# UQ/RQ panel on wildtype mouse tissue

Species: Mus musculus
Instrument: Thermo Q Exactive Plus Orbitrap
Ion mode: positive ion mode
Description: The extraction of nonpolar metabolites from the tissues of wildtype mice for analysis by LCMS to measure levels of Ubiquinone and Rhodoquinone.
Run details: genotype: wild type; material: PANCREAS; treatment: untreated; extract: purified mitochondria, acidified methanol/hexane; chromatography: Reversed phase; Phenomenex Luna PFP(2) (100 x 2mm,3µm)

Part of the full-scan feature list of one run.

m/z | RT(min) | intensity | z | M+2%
721.570 | 10.35 | 2.2e4 | - | -
829.537 | 10.35 | 2.5e4 | - | -
866.493 | 10.35 | 2.4e4 | - | -
892.665 | 10.35 | 2.5e4 | - | -
777.550 | 10.36 | 2.5e4 | - | -
850.501 | 10.36 | 2.2e4 | - | -
926.534 | 10.36 | 4.2e4 | - | -
940.492 | 10.36 | 2.6e4 | - | -
866.506 | 10.36 | 2.4e4 | - | -
850.490 | 10.36 | 2.3e4 | - | -
835.622 | 10.36 | 5.3e4 | - | -
607.553 | 10.36 | 2.1e4 | - | -
846.627 | 10.37 | 3.2e4 | - | -
891.644 | 10.37 | 3.7e4 | 1 | -
907.595 | 10.37 | 5.4e4 | - | -
884.502 | 10.37 | 3.6e4 | - | -
721.564 | 10.37 | 2.7e4 | - | -
852.559 | 10.37 | 2.5e4 | - | -
854.585 | 10.38 | 3.9e4 | - | -
900.546 | 10.38 | 2.3e4 | - | -
813.671 | 10.38 | 2.9e4 | - | -
822.612 | 10.38 | 3.5e4 | - | -
692.521 | 10.39 | 2.6e4 | - | -
926.523 | 10.39 | 4.0e4 | - | -
867.510 | 10.39 | 2.2e4 | - | -
875.482 | 10.40 | 3.4e4 | - | -
835.598 | 10.40 | 4.8e4 | - | -
931.522 | 10.40 | 3.2e4 | - | -
782.808 | 10.40 | 2.9e4 | - | -
607.566 | 10.41 | 2.5e4 | - | -
798.585 | 10.41 | 2.2e4 | - | -
928.583 | 10.41 | 3.8e4 | - | -
798.604 | 10.41 | 2.1e4 | - | -
926.533 | 10.42 | 4.8e4 | - | -
708.514 | 10.42 | 2.5e4 | - | -
934.519 | 10.42 | 2.3e4 | - | -
844.475 | 10.42 | 2.2e4 | - | -
852.563 | 10.42 | 2.9e4 | - | -
930.618 | 10.42 | 2.2e4 | - | -
926.520 | 10.42 | 4.8e4 | - | -
690.507 | 10.43 | 3.4e4 | - | -
850.496 | 10.43 | 2.6e4 | - | -
813.671 | 10.43 | 2.9e4 | - | -
864.592 | 10.43 | 2.7e4 | - | -
820.567 | 10.43 | 2.3e4 | - | -
892.664 | 10.43 | 2.6e4 | - | -
884.499 | 10.43 | 3.5e4 | - | -
907.623 | 10.44 | 5.2e4 | - | -
928.607 | 10.44 | 4.1e4 | - | -
926.535 | 10.44 | 3.8e4 | - | -
872.464 | 10.44 | 2.6e4 | - | -
879.582 | 10.45 | 2.5e4 | - | -
828.530 | 10.45 | 3.9e4 | - | -
907.595 | 10.45 | 5.1e4 | - | -
884.510 | 10.45 | 3.9e4 | - | -
926.524 | 10.46 | 4.3e4 | - | -
846.614 | 10.46 | 2.3e4 | - | -
607.555 | 10.47 | 2.2e4 | - | -
864.580 | 10.48 | 3.4e4 | - | -
835.599 | 10.48 | 5.5e4 | - | -
927.755 | 10.48 | 4.0e4 | - | -
872.458 | 10.48 | 2.7e4 | - | -
834.256 | 10.48 | 2.2e4 | - | -
852.545 | 10.48 | 2.4e4 | - | -
872.482 | 10.49 | 2.4e4 | - | -
879.571 | 10.49 | 2.5e4 | - | -
867.508 | 10.49 | 2.2e4 | - | -
891.643 | 10.49 | 2.9e4 | - | -
881.501 | 10.50 | 2.4e4 | - | -
835.622 | 10.50 | 4.9e4 | - | -
813.671 | 10.50 | 3.2e4 | - | -
820.582 | 10.50 | 2.4e4 | - | -
828.542 | 10.50 | 3.8e4 | - | -
926.532 | 10.51 | 4.0e4 | - | -
892.647 | 10.51 | 2.9e4 | - | -
867.522 | 10.51 | 2.4e4 | - | -
782.330 | 10.51 | 2.9e4 | - | -
882.469 | 10.51 | 6.0e4 | - | -
620.436 | 10.51 | 2.7e4 | - | -
704.568 | 10.52 | 4.2e4 | - | -
882.497 | 10.52 | 5.9e4 | - | -
866.484 | 10.53 | 2.4e4 | - | -
900.551 | 10.53 | 2.4e4 | - | -
842.672 | 10.53 | 2.1e4 | - | -
907.623 | 10.53 | 5.3e4 | - | -
882.625 | 10.53 | 3.0e4 | - | -
931.520 | 10.54 | 3.3e4 | - | -
852.552 | 10.54 | 2.7e4 | - | -
779.573 | 10.54 | 2.2e4 | - | -
631.556 | 10.54 | 3.9e4 | - | -
879.586 | 10.54 | 2.8e4 | - | -
726.533 | 10.54 | 2.6e4 | - | -
820.569 | 10.54 | 2.5e4 | - | -
846.635 | 10.55 | 3.3e4 | - | -
933.539 | 10.55 | 2.1e4 | - | -
820.597 | 10.55 | 2.4e4 | - | -
882.469 | 10.56 | 5.5e4 | - | -
926.535 | 10.56 | 3.8e4 | - | -
828.533 | 10.56 | 4.0e4 | 1 | -
875.486 | 10.56 | 2.6e4 | - | -
879.579 | 10.56 | 2.3e4 | - | -
835.599 | 10.57 | 4.8e4 | - | -
872.486 | 10.57 | 2.4e4 | - | -
831.563 | 10.57 | 2.9e4 | - | -
881.505 | 10.57 | 2.8e4 | - | -
882.624 | 10.58 | 2.8e4 | - | -
891.643 | 10.58 | 2.2e4 | - | -
822.612 | 10.58 | 3.5e4 | - | -
704.580 | 10.59 | 2.9e4 | - | -
891.619 | 10.59 | 2.6e4 | - | -
821.538 | 10.59 | 2.1e4 | - | -
607.554 | 10.60 | 2.2e4 | - | -
882.469 | 10.60 | 5.3e4 | - | -
907.592 | 10.61 | 5.2e4 | - | -
884.520 | 10.61 | 3.9e4 | - | -
777.555 | 10.61 | 2.5e4 | - | -
867.508 | 10.62 | 2.3e4 | - | -
943.495 | 10.62 | 3.7e4 | - | -
704.572 | 10.62 | 3.5e4 | - | -
875.489 | 10.62 | 2.5e4 | - | -
835.623 | 10.63 | 5.5e4 | - | -
931.525 | 10.63 | 4.5e4 | - | -
798.594 | 10.64 | 2.7e4 | - | -
908.499 | 10.64 | 2.5e4 | - | -
907.592 | 10.65 | 5.0e4 | - | -
835.599 | 10.65 | 4.5e4 | - | -
813.671 | 10.66 | 3.2e4 | - | -
607.566 | 10.66 | 2.2e4 | - | -
828.546 | 10.66 | 3.6e4 | - | -
834.240 | 10.66 | 2.7e4 | - | -
777.547 | 10.66 | 2.6e4 | - | -
846.614 | 10.66 | 2.2e4 | - | -
798.585 | 10.67 | 2.2e4 | - | -
882.497 | 10.67 | 5.8e4 | - | -
704.575 | 10.67 | 3.9e4 | - | -
884.506 | 10.67 | 3.6e4 | - | -
822.608 | 10.67 | 3.0e4 | - | -
820.572 | 10.67 | 2.4e4 | - | -
831.562 | 10.68 | 2.7e4 | - | -
879.583 | 10.68 | 2.7e4 | - | -
940.485 | 10.68 | 2.4e4 | - | -
926.522 | 10.69 | 4.2e4 | - | -
883.485 | 10.69 | 4.7e4 | - | -
872.487 | 10.70 | 2.2e4 | - | -
829.546 | 10.70 | 2.1e4 | - | -
884.499 | 10.70 | 3.5e4 | - | -
881.602 | 10.70 | 2.9e4 | - | -
882.625 | 10.70 | 2.4e4 | - | -
929.582 | 10.70 | 2.3e4 | - | -
875.490 | 10.70 | 2.8e4 | - | -
834.240 | 10.70 | 2.3e4 | - | -
907.620 | 10.71 | 5.4e4 | - | -
891.619 | 10.71 | 2.2e4 | - | -
884.514 | 10.71 | 3.6e4 | - | -
928.607 | 10.72 | 4.1e4 | - | -
852.552 | 10.72 | 2.6e4 | - | -
867.503 | 10.72 | 2.2e4 | - | -
944.477 | 10.73 | 2.9e4 | - | -
881.506 | 10.73 | 2.9e4 | - | -
939.477 | 10.73 | 2.4e4 | - | -
872.477 | 10.73 | 2.5e4 | - | -
940.500 | 10.73 | 2.4e4 | - | -
777.550 | 10.74 | 2.4e4 | - | -
940.486 | 10.74 | 2.5e4 | - | -
907.592 | 10.75 | 4.1e4 | - | -
875.482 | 10.75 | 2.2e4 | - | -
834.257 | 10.75 | 2.4e4 | - | -
926.531 | 10.75 | 3.6e4 | - | -
835.599 | 10.76 | 5.1e4 | - | -
820.576 | 10.76 | 2.3e4 | - | -
872.488 | 10.76 | 2.3e4 | - | -
708.507 | 10.77 | 3.2e4 | - | -
834.240 | 10.77 | 2.5e4 | - | -
833.246 | 10.78 | 2.7e4 | - | -
831.563 | 10.78 | 2.6e4 | - | -
779.564 | 10.78 | 2.3e4 | - | -
835.623 | 10.80 | 5.0e4 | - | -
850.480 | 10.80 | 2.3e4 | - | -
884.504 | 10.80 | 3.6e4 | - | -
828.545 | 10.80 | 3.4e4 | - | -
872.462 | 10.80 | 3.1e4 | - | -
834.248 | 10.80 | 2.3e4 | - | -
777.548 | 10.80 | 2.9e4 | - | -
891.613 | 10.80 | 2.2e4 | - | -
900.550 | 10.81 | 2.4e4 | 1 | -
926.528 | 10.82 | 4.0e4 | - | -
927.512 | 10.82 | 2.5e4 | - | -
886.555 | 10.82 | 5.6e4 | - | -
704.574 | 10.82 | 3.8e4 | - | -
607.554 | 10.82 | 2.3e4 | - | -
846.614 | 10.82 | 2.2e4 | - | -
881.601 | 10.82 | 2.8e4 | - | -
607.565 | 10.82 | 2.2e4 | - | -
874.736 | 10.83 | 4.0e4 | - | -
822.612 | 10.83 | 3.1e4 | - | -
881.501 | 10.83 | 2.5e4 | - | -
879.572 | 10.83 | 2.2e4 | - | -
864.578 | 10.84 | 3.2e4 | - | -
926.536 | 10.85 | 3.6e4 | - | -
844.622 | 10.85 | 2.6e4 | - | -
813.670 | 10.86 | 2.7e4 | - | -
721.563 | 10.86 | 2.3e4 | - | -
835.623 | 10.87 | 5.4e4 | - | -
759.218 | 10.87 | 4.6e4 | - | -
907.591 | 10.88 | 4.5e4 | - | -
846.638 | 10.88 | 3.2e4 | - | -
864.579 | 10.88 | 3.0e4 | - | -
879.587 | 10.88 | 2.6e4 | - | -
828.532 | 10.89 | 3.3e4 | - | -
931.524 | 10.89 | 3.2e4 | - | -
777.553 | 10.89 | 3.1e4 | - | -
891.470 | 10.89 | 2.2e4 | - | -
907.593 | 10.89 | 4.3e4 | - | -
875.475 | 10.89 | 2.4e4 | - | -
835.600 | 10.90 | 4.2e4 | - | -
879.570 | 10.90 | 2.2e4 | - | -
875.485 | 10.90 | 2.5e4 | - | -
867.505 | 10.90 | 2.3e4 | - | -
866.483 | 10.91 | 3.4e4 | - | -
908.495 | 10.91 | 2.4e4 | - | -
844.610 | 10.91 | 2.3e4 | - | -
882.472 | 10.91 | 7.2e4 | 1 | -
844.478 | 10.91 | 3.1e4 | - | -
894.483 | 10.91 | 2.2e4 | - | -
890.621 | 10.92 | 3.5e4 | - | -
940.488 | 10.92 | 2.6e4 | - | -
881.606 | 10.92 | 2.2e4 | - | -
872.485 | 10.92 | 2.5e4 | 1 | -
939.477 | 10.93 | 3.0e4 | - | -
866.463 | 10.93 | 3.3e4 | - | -
850.496 | 10.93 | 2.8e4 | - | -
834.240 | 10.93 | 2.3e4 | - | -
891.469 | 10.94 | 2.4e4 | - | -
835.622 | 10.95 | 4.6e4 | - | -
828.548 | 10.95 | 3.0e4 | - | -
850.490 | 10.95 | 2.3e4 | - | -
815.547 | 10.96 | 3.6e4 | - | -
844.625 | 10.96 | 2.4e4 | - | -
872.457 | 10.96 | 2.4e4 | - | -
917.469 | 10.96 | 2.2e4 | - | -
875.473 | 10.96 | 3.7e4 | - | -
844.476 | 10.97 | 3.5e4 | - | -
824.457 | 10.97 | 2.9e4 | - | -
865.585 | 10.97 | 2.6e4 | - | -
835.599 | 10.97 | 4.1e4 | - | -
862.525 | 10.97 | 4.7e4 | - | -
931.518 | 10.97 | 2.8e4 | - | -
872.486 | 10.97 | 2.2e4 | - | -
898.495 | 10.97 | 2.2e4 | - | -
884.497 | 10.98 | 7.3e4 | - | -
893.463 | 10.98 | 4.7e4 | - | -
915.445 | 10.98 | 2.4e4 | - | -
844.611 | 10.98 | 2.2e4 | - | -
875.481 | 10.98 | 3.3e4 | - | -
802.481 | 10.98 | 2.9e4 | - | -
822.438 | 10.99 | 2.9e4 | - | -
846.468 | 10.99 | 4.3e4 | - | -
828.525 | 10.99 | 3.0e4 | - | -
896.477 | 10.99 | 2.9e4 | - | -
824.455 | 10.99 | 2.8e4 | 1 | -
828.545 | 11.00 | 3.0e4 | - | -
898.499 | 11.00 | 2.3e4 | - | -
892.462 | 11.00 | 6.3e4 | - | -
862.510 | 11.00 | 3.9e4 | - | -
854.573 | 11.00 | 2.2e4 | - | -
874.728 | 11.00 | 3.2e4 | - | -
813.670 | 11.00 | 2.4e4 | - | -
867.506 | 11.00 | 2.1e4 | - | -
894.462 | 11.00 | 4.7e4 | - | -
946.484 | 11.00 | 4.6e4 | 1 | -
928.580 | 11.00 | 3.3e4 | 1 | -
919.487 | 11.00 | 2.3e4 | - | -
862.529 | 11.01 | 4.1e4 | - | -
847.468 | 11.01 | 2.8e4 | - | -
803.484 | 11.01 | 2.2e4 | - | -
881.506 | 11.02 | 2.4e4 | - | -
848.458 | 11.02 | 3.5e4 | - | -
846.638 | 11.02 | 2.3e4 | - | -
907.592 | 11.02 | 4.6e4 | - | -
847.476 | 11.03 | 2.6e4 | - | -
896.493 | 11.03 | 2.1e4 | - | -
862.513 | 11.03 | 4.5e4 | - | -
777.548 | 11.03 | 2.3e4 | - | -
947.491 | 11.03 | 2.4e4 | - | -
896.470 | 11.04 | 2.6e4 | - | -
835.623 | 11.04 | 5.0e4 | - | -
907.616 | 11.04 | 4.2e4 | - | -
864.565 | 11.04 | 2.9e4 | - | -
834.240 | 11.04 | 2.3e4 | - | -
844.619 | 11.04 | 2.5e4 | - | -
835.600 | 11.04 | 4.7e4 | - | -
822.454 | 11.05 | 2.3e4 | - | -
874.735 | 11.05 | 2.8e4 | - | -
852.548 | 11.06 | 2.1e4 | - | -
815.543 | 11.06 | 4.0e4 | - | -
862.524 | 11.06 | 3.8e4 | - | -
850.492 | 11.06 | 3.0e4 | - | -
835.623 | 11.06 | 4.3e4 | - | -
822.610 | 11.06 | 2.7e4 | - | -
824.458 | 11.06 | 2.2e4 | - | -
890.608 | 11.07 | 4.1e4 | - | -
907.591 | 11.08 | 4.5e4 | - | -
834.240 | 11.08 | 2.3e4 | - | -
893.471 | 11.08 | 3.0e4 | - | -
842.559 | 11.09 | 3.3e4 | - | -
881.505 | 11.09 | 2.4e4 | - | -
867.522 | 11.09 | 2.4e4 | - | -
755.575 | 11.09 | 2.2e4 | - | -
862.538 | 11.09 | 4.3e4 | - | -
800.477 | 11.09 | 2.4e4 | - | -
844.618 | 11.09 | 2.4e4 | 1 | -
846.640 | 11.09 | 2.4e4 | - | -
927.511 | 11.10 | 2.4e4 | - | -
882.624 | 11.10 | 2.2e4 | - | -
875.480 | 11.10 | 3.6e4 | - | -
865.588 | 11.10 | 3.1e4 | - | -
813.670 | 11.10 | 2.7e4 | - | -
848.477 | 11.11 | 2.3e4 | - | -
875.492 | 11.11 | 3.3e4 | - | -
892.480 | 11.11 | 2.6e4 | - | -
846.615 | 11.11 | 2.4e4 | - | -
704.564 | 11.12 | 2.3e4 | - | -
829.528 | 11.12 | 2.1e4 | - | -
879.579 | 11.13 | 2.4e4 | - | -
826.478 | 11.13 | 2.7e4 | - | -
831.560 | 11.13 | 2.4e4 | - | -
927.518 | 11.13 | 3.4e4 | - | -
897.487 | 11.13 | 2.3e4 | 1 | -
907.619 | 11.14 | 4.2e4 | - | -
842.550 | 11.14 | 3.3e4 | - | -
864.562 | 11.14 | 3.0e4 | - | -
844.628 | 11.14 | 2.2e4 | - | -
882.497 | 11.14 | 4.4e4 | - | -
850.474 | 11.14 | 3.5e4 | - | -
852.527 | 11.14 | 2.3e4 | 1 | -
927.525 | 11.14 | 3.2e4 | - | -
867.518 | 11.15 | 3.4e4 | - | -
882.472 | 11.15 | 4.5e4 | - | -
875.489 | 11.15 | 3.5e4 | - | -
835.623 | 11.15 | 5.0e4 | - | -
907.592 | 11.15 | 3.9e4 | - | -
842.539 | 11.15 | 3.8e4 | - | -
798.603 | 11.16 | 2.4e4 | - | -
828.526 | 11.17 | 4.1e4 | - | -
927.511 | 11.18 | 2.9e4 | - | -
704.565 | 11.18 | 2.4e4 | - | -
758.228 | 11.18 | 5.8e4 | - | -
882.497 | 11.18 | 4.3e4 | - | -
755.565 | 11.18 | 2.6e4 | - | -
842.548 | 11.19 | 3.7e4 | - | -
782.869 | 11.19 | 2.4e4 | - | -
820.583 | 11.19 | 2.2e4 | - | -
704.575 | 11.19 | 2.2e4 | - | -
813.672 | 11.20 | 2.6e4 | - | -
907.592 | 11.20 | 4.1e4 | - | -
892.485 | 11.20 | 2.3e4 | 1 | -
835.600 | 11.21 | 5.0e4 | - | -
704.571 | 11.21 | 2.2e4 | - | -
834.261 | 11.21 | 2.5e4 | - | -
829.528 | 11.21 | 2.3e4 | - | -
758.218 | 11.22 | 4.5e4 | - | -
884.504 | 11.22 | 3.6e4 | - | -
864.576 | 11.22 | 3.1e4 | - | -
826.477 | 11.22 | 3.0e4 | - | -
882.470 | 11.22 | 4.9e4 | - | -
929.581 | 11.22 | 2.2e4 | - | -
875.485 | 11.22 | 3.4e4 | - | -
829.533 | 11.23 | 2.2e4 | - | -
846.616 | 11.24 | 2.5e4 | - | -
932.524 | 11.24 | 2.3e4 | - | -
704.561 | 11.24 | 2.2e4 | - | -
877.575 | 11.25 | 3.5e4 | - | -
864.585 | 11.25 | 2.8e4 | - | -
834.248 | 11.25 | 2.8e4 | - | -
912.564 | 11.25 | 2.9e4 | - | -
820.595 | 11.26 | 2.4e4 | - | -
898.508 | 11.26 | 2.1e4 | - | -
782.869 | 11.26 | 2.4e4 | - | -
852.526 | 11.27 | 2.3e4 | - | -
721.563 | 11.27 | 2.2e4 | - | -
704.573 | 11.27 | 2.5e4 | - | -
884.517 | 11.28 | 3.7e4 | - | -
865.587 | 11.28 | 2.8e4 | - | -
842.558 | 11.28 | 3.9e4 | - | -
866.481 | 11.28 | 3.3e4 | - | -
846.617 | 11.28 | 2.2e4 | 1 | -
907.619 | 11.28 | 4.9e4 | - | -
927.521 | 11.28 | 2.5e4 | - | -
891.447 | 11.29 | 2.1e4 | - | -
704.562 | 11.29 | 2.2e4 | - | -
828.540 | 11.29 | 3.4e4 | - | -
831.561 | 11.30 | 2.6e4 | - | -
866.496 | 11.30 | 3.6e4 | - | -
874.734 | 11.31 | 3.1e4 | - | -
820.568 | 11.31 | 2.6e4 | - | -
848.451 | 11.31 | 2.4e4 | - | -
850.472 | 11.31 | 3.1e4 | - | -
844.616 | 11.31 | 2.3e4 | 1 | -
782.869 | 11.31 | 2.2e4 | - | -
875.488 | 11.31 | 3.3e4 | - | -
